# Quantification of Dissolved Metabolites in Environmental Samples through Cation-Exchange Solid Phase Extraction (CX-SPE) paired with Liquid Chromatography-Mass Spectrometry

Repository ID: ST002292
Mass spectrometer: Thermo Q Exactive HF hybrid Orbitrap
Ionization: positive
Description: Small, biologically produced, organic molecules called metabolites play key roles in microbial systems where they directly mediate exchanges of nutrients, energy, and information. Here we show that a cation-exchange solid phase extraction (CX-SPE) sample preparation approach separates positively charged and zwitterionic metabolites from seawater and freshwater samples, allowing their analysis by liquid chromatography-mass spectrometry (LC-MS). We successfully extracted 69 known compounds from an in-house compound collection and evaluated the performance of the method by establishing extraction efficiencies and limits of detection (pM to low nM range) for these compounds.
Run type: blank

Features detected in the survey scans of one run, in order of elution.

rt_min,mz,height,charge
14.79,118.117,1.3e4,-
14.79,158.081,1.3e4,-
14.79,156.102,1.2e4,-
14.81,278.862,8.7e4,-
14.81,240.906,7.1e4,-
14.81,377.882,5.2e4,-
14.81,622.736,4.9e4,-
14.81,252.977,4.5e4,-
14.81,612.825,3.4e4,-
14.81,504.782,2.6e4,-
14.81,742.685,2.6e4,-
14.81,218.975,2.2e4,-
14.81,487.921,2.0e4,-
14.81,290.072,1.9e4,-
14.81,260.001,1.8e4,-
14.81,195.088,1.5e4,-
14.81,115.050,1.5e4,-
14.81,722.864,1.2e4,-
14.82,133.028,7.4e4,-
14.82,264.884,7.2e4,-
14.82,460.814,5.2e4,-
14.82,217.077,3.8e4,-
14.82,492.876,3.7e4,-
14.82,144.934,3.4e4,-
14.82,607.869,3.3e4,-
14.82,213.094,3.2e4,-
14.82,372.926,2.9e4,-
14.82,292.014,2.9e4,-
14.82,235.951,2.3e4,-
14.82,451.994,2.3e4,-
14.82,727.818,2.0e4,-
14.82,455.859,1.9e4,-
14.82,492.324,1.7e4,-
14.82,475.972,1.6e4,-
14.82,248.022,1.6e4,-
14.82,257.128,1.2e4,-
14.84,737.729,1.9e4,-
14.84,732.774,1.9e4,-
14.84,367.971,1.7e4,-
14.84,190.108,1.6e4,-
14.84,251.985,1.5e4,-
14.84,108.081,1.4e4,-
14.84,263.887,1.3e4,-
14.84,575.808,1.3e4,-
14.85,296.045,5.7e4,-
14.85,105.045,5.4e4,-
14.85,497.831,4.9e4,-
14.85,252.138,4.9e4,-
14.85,319.107,3.3e4,-
14.85,179.010,1.8e4,-
14.85,360.855,1.4e4,-
14.85,602.914,1.4e4,-
14.85,595.921,1.2e4,-
14.87,593.925,5.6e4,-
14.87,524.768,5.2e4,-
14.87,384.832,3.7e4,-
14.87,227.211,3.2e4,-
14.87,518.760,2.6e4,-
14.87,540.742,1.8e4,-
14.87,264.892,1.6e4,-
14.87,127.050,1.6e4,-
14.87,406.815,1.6e4,-
14.87,764.666,1.6e4,-
14.87,63.064,1.3e4,-
14.87,624.731,1.3e4,-
14.87,489.950,1.3e4,-
14.89,713.874,2.2e4,-
14.89,164.136,1.3e4,-
14.90,404.819,1.0e5,-
14.90,356.022,1.6e4,-
14.90,137.071,1.4e4,-
14.90,189.113,1.3e4,-
14.92,312.041,2.0e4,-
14.92,111.081,1.5e4,-
14.93,325.896,1.6e4,-
14.93,103.051,1.4e4,-
14.95,222.112,1.4e4,-
14.97,482.797,1.5e4,-
14.97,615.907,1.4e4,-
14.97,700.713,1.2e4,-
14.98,322.826,3.1e4,-
14.98,202.180,2.3e4,-
14.98,144.081,2.3e4,-
14.98,164.107,1.6e4,-
14.98,240.956,1.5e4,-
14.98,150.128,1.4e4,-
14.98,141.066,1.4e4,-
14.98,452.322,1.3e4,-
14.98,562.809,1.3e4,-
14.98,113.046,1.3e4,-
14.98,188.128,1.2e4,-
15.00,180.894,8.6e4,-
15.00,112.062,8.6e4,-
15.00,96.056,8.1e4,-
15.00,120.056,4.3e4,-
15.00,346.844,4.1e4,-
15.00,495.958,2.5e4,-
15.00,420.877,2.2e4,-
15.00,106.065,2.2e4,-
15.00,286.866,2.1e4,-
15.00,84.081,1.8e4,-
15.00,120.081,1.7e4,-
15.00,108.045,1.7e4,-
15.00,105.074,1.6e4,-
15.00,98.097,1.5e4,-
15.00,618.804,1.2e4,-
15.01,426.801,4.5e4,-
15.01,448.783,2.1e4,-
15.01,591.403,2.1e4,-
15.01,135.067,1.9e4,-
15.01,362.847,1.9e4,-
15.01,136.076,1.4e4,-
15.01,158.096,1.3e4,-
15.01,154.086,1.3e4,-
15.03,153.102,1.3e4,-
15.05,220.887,3.7e4,-
15.05,342.900,1.8e4,-
15.05,146.118,1.5e4,-
15.06,166.916,4.1e4,-
15.06,239.923,1.9e4,-
15.06,498.855,1.8e4,-
15.06,205.947,1.8e4,-
15.06,140.143,1.5e4,-
15.06,181.122,1.2e4,-
15.10,412.816,2.0e4,-
15.11,308.848,1.4e4,-
15.13,376.008,3.9e4,-
15.13,229.199,1.4e4,-
15.13,86.097,1.3e4,-
15.14,384.221,1.4e4,-
15.14,157.134,1.3e4,-
15.14,103.051,1.3e4,-
15.16,442.859,2.1e4,-
15.16,304.175,1.4e4,-
15.18,397.990,1.5e4,-
15.19,105.045,5.3e4,-
15.19,222.879,2.8e4,-
15.19,338.885,1.4e4,-
15.19,722.509,1.3e4,-
15.23,520.837,1.6e4,-
15.23,116.028,1.4e4,-
15.23,328.843,1.3e4,-
15.23,285.229,1.3e4,-
15.24,405.199,4.5e4,-
15.24,193.095,2.7e4,-
15.24,200.968,1.8e4,-
15.24,181.170,1.6e4,-
15.24,147.055,1.5e4,-
15.24,432.238,1.3e4,-
15.24,158.097,1.3e4,-
15.26,360.868,2.4e4,-
15.26,141.066,1.2e4,-
15.27,152.047,1.6e4,-
15.27,542.819,1.5e4,-
15.29,262.872,2.1e4,-
15.29,167.093,1.5e4,-
15.31,214.984,2.1e4,-
15.31,161.128,1.4e4,-
15.31,318.300,1.4e4,-
15.31,352.259,1.3e4,-
15.32,105.045,4.5e4,-
15.32,326.851,1.4e4,-
15.34,134.071,1.3e4,-
15.39,120.941,1.2e4,-
15.42,105.045,5.5e4,-
15.44,238.889,1.5e4,-
15.45,304.860,1.3e4,-
15.47,139.988,4.7e4,-
15.47,178.986,3.1e4,-
15.49,186.953,1.5e4,-
15.49,180.982,1.5e4,-
15.50,207.018,4.0e4,-
15.50,193.002,3.6e4,-
15.50,208.934,2.9e4,-
15.52,105.045,5.2e4,-
15.52,230.916,3.2e4,-
15.52,190.108,1.3e4,-
15.54,181.033,5.7e4,-
15.54,222.950,1.6e4,-
15.55,104.107,4.8e4,-
15.55,141.983,1.9e4,-
15.55,141.113,1.4e4,-
15.55,232.912,1.4e4,-
15.57,209.013,1.7e4,-
15.57,355.935,1.4e4,-
15.57,240.956,1.3e4,-
15.57,158.096,1.2e4,-
15.58,102.034,1.4e4,-
15.58,198.001,1.3e4,-
15.60,105.045,4.8e4,-
15.67,342.900,1.5e4,-
15.67,464.993,1.2e4,-
15.70,402.016,1.3e4,-
15.72,156.991,4.1e4,-
15.72,140.118,1.6e4,-
15.72,144.113,1.3e4,-
15.73,115.964,2.5e4,-
15.76,183.102,1.2e4,-
15.78,164.971,1.6e4,-
15.78,275.277,1.5e4,-
15.78,370.963,1.3e4,-
15.80,194.997,1.6e4,-
15.80,111.081,1.5e4,-
15.81,105.045,4.8e4,-
15.81,256.263,1.3e4,-
15.90,216.096,2.2e4,-
15.90,492.324,1.6e4,-
15.90,133.064,1.4e4,-
15.95,335.978,1.2e4,-
16.03,105.045,4.7e4,-
16.09,158.986,1.7e4,-
16.12,256.059,2.9e4,-
16.12,144.113,1.6e4,-
16.12,130.098,1.6e4,-
16.12,213.094,1.5e4,-
16.12,232.998,1.3e4,-
16.14,294.952,4.6e4,-
16.17,139.075,1.3e4,-
16.19,184.889,3.8e4,-
16.21,162.907,2.1e4,-
16.24,102.034,1.7e4,-
16.26,224.881,2.4e4,-
16.26,264.846,1.5e4,-
16.26,268.250,1.3e4,-
16.31,98.985,1.3e4,-
16.34,105.045,4.3e4,-
16.37,250.025,2.3e4,-
16.45,126.970,2.6e4,-
16.45,148.097,1.4e4,-
16.47,254.980,1.4e4,-
16.49,300.928,1.3e4,-
16.50,61.068,3.9e4,-
16.50,342.900,1.5e4,-
16.52,108.045,1.4e4,-
16.54,70.041,1.4e4,-
16.54,144.081,1.3e4,-
16.57,105.045,4.1e4,-
16.57,85.051,1.4e4,-
16.60,266.915,3.3e4,-
16.60,181.170,1.7e4,-
16.60,474.893,1.5e4,-
16.60,97.051,1.5e4,-
16.60,164.107,1.5e4,-
16.62,103.095,1.3e4,-
16.62,175.098,1.3e4,-
16.63,542.819,1.3e4,-
16.67,370.962,1.3e4,-
16.67,142.996,1.3e4,-
16.72,369.101,1.3e4,-
16.73,212.033,5.9e4,-
16.75,401.207,1.4e4,-
16.80,515.987,1.3e4,-
16.85,391.960,1.7e4,-
16.85,252.137,1.3e4,-
16.88,133.097,3.2e4,-
16.88,366.874,1.9e4,-
16.93,212.074,4.0e4,-
16.93,244.933,3.5e4,-
16.96,416.373,1.4e4,-
16.98,103.095,1.3e4,-
17.08,103.095,1.2e4,-
17.19,422.869,4.1e4,-
17.19,250.025,1.5e4,-
17.19,374.903,1.3e4,-
17.21,60.067,9.8e4,-
17.21,304.899,3.1e4,-
17.24,61.061,5.1e4,-
17.26,423.868,1.3e4,-
17.26,252.137,1.3e4,-
17.31,105.045,4.7e4,-
17.32,402.016,1.2e4,-
17.40,180.109,2.0e4,-
17.40,176.139,1.7e4,-
17.40,444.852,1.5e4,-
17.42,400.887,7.3e4,-
17.42,322.910,5.2e4,1
17.42,105.045,4.2e4,-
17.42,399.891,2.2e4,-
17.42,404.859,1.9e4,-
17.42,482.836,1.3e4,-
17.44,380.900,1.4e4,-
17.47,140.021,1.3e4,-
17.54,396.916,3.3e4,-
17.55,506.852,1.5e4,-
17.55,421.873,1.3e4,-
17.59,344.892,3.3e4,-
17.59,107.061,2.7e4,-
17.59,452.321,1.4e4,-
17.60,108.045,1.6e4,-
17.62,382.877,3.6e4,-
17.62,97.051,1.8e4,-
17.62,70.041,1.3e4,-
17.67,228.105,1.4e4,-
17.68,118.117,1.5e4,-
17.68,274.936,1.3e4,-
17.70,243.936,1.3e4,-
17.73,195.088,1.7e4,-
17.73,401.207,1.3e4,-
17.78,144.081,1.3e4,-
17.78,116.028,1.2e4,-
17.83,134.071,1.3e4,-
17.85,722.509,1.4e4,-
17.93,105.045,4.0e4,-
17.95,144.113,1.7e4,-
17.96,401.887,2.0e4,-
17.98,415.212,1.3e4,-
18.00,105.045,4.1e4,-
18.01,304.175,1.5e4,-
18.03,370.963,1.3e4,-
18.05,268.250,1.6e4,-
18.06,119.082,1.5e4,-
18.13,321.914,1.6e4,-
18.13,140.118,1.3e4,-
18.16,111.039,1.3e4,-
18.23,464.883,1.3e4,-
18.24,108.045,1.4e4,-
18.24,144.081,1.2e4,-
18.28,150.091,1.5e4,-
18.28,70.041,1.3e4,-
18.29,111.081,1.4e4,-
18.29,140.118,1.4e4,-
18.36,442.274,1.9e4,-
18.36,84.081,1.3e4,-
18.37,141.051,1.2e4,-
18.42,103.095,1.2e4,-
18.44,369.101,1.4e4,-
18.47,105.045,4.0e4,-
18.47,241.155,1.2e4,-
18.52,450.341,1.2e4,-
18.54,492.324,1.2e4,-
18.57,352.259,1.3e4,-
18.57,128.071,1.2e4,-
18.57,313.176,1.2e4,-
18.59,133.097,1.2e4,-
18.60,165.102,1.3e4,-
18.60,426.841,1.2e4,-
18.62,226.122,1.4e4,-
18.68,142.996,1.4e4,-
18.72,105.045,3.4e4,-
18.77,120.081,1.2e4,-
18.78,70.041,1.7e4,-
18.78,108.045,1.6e4,-
18.78,134.096,1.3e4,-
18.80,84.081,1.6e4,-
18.80,144.081,1.4e4,-
18.80,304.175,1.3e4,-
18.82,322.867,1.4e4,-
18.82,85.051,1.3e4,-
18.85,278.903,3.4e4,-
18.87,140.143,1.4e4,-
18.87,214.984,1.2e4,-
18.91,230.065,1.3e4,-
18.93,239.149,1.4e4,-
18.95,209.154,1.6e4,-
18.95,107.049,1.2e4,-
18.96,141.102,1.3e4,-
18.98,375.937,1.2e4,-
19.05,71.050,1.3e4,-
19.06,536.165,1.3e4,-
19.08,252.025,2.4e4,-
19.08,416.373,1.5e4,-
19.08,444.852,1.2e4,-
19.13,166.975,4.1e4,-
19.13,336.326,1.2e4,-
19.14,82.945,2.1e4,-
19.18,170.118,1.6e4,-
19.18,464.842,1.3e4,-
19.18,492.324,1.2e4,-
19.19,113.046,1.3e4,-
19.21,474.268,1.5e4,-
19.34,209.154,1.3e4,-
19.36,108.045,1.3e4,-
19.36,152.047,1.3e4,-
19.36,140.143,1.3e4,-
19.36,206.046,1.2e4,-
19.39,97.051,1.7e4,-
19.44,536.165,1.3e4,-
19.45,227.200,1.5e4,-
19.47,416.842,1.2e4,-
19.50,127.062,1.4e4,-
19.50,144.113,1.2e4,-
19.54,230.065,1.3e4,-
19.57,442.274,1.3e4,-
19.60,186.953,1.3e4,-
19.60,506.852,1.3e4,-
19.70,80.948,5.2e4,-
19.75,164.067,2.7e4,-
19.75,140.021,1.6e4,-
19.77,224.100,1.4e4,-
19.77,226.122,1.3e4,-
19.81,111.081,1.3e4,-
19.83,322.867,1.3e4,-
19.88,98.097,1.2e4,-
19.91,438.844,1.4e4,-
19.91,246.243,1.3e4,-
19.93,141.102,1.3e4,-
19.93,442.274,1.2e4,-
19.95,175.119,2.8e4,-
19.95,536.165,1.6e4,-
19.95,128.071,1.2e4,-
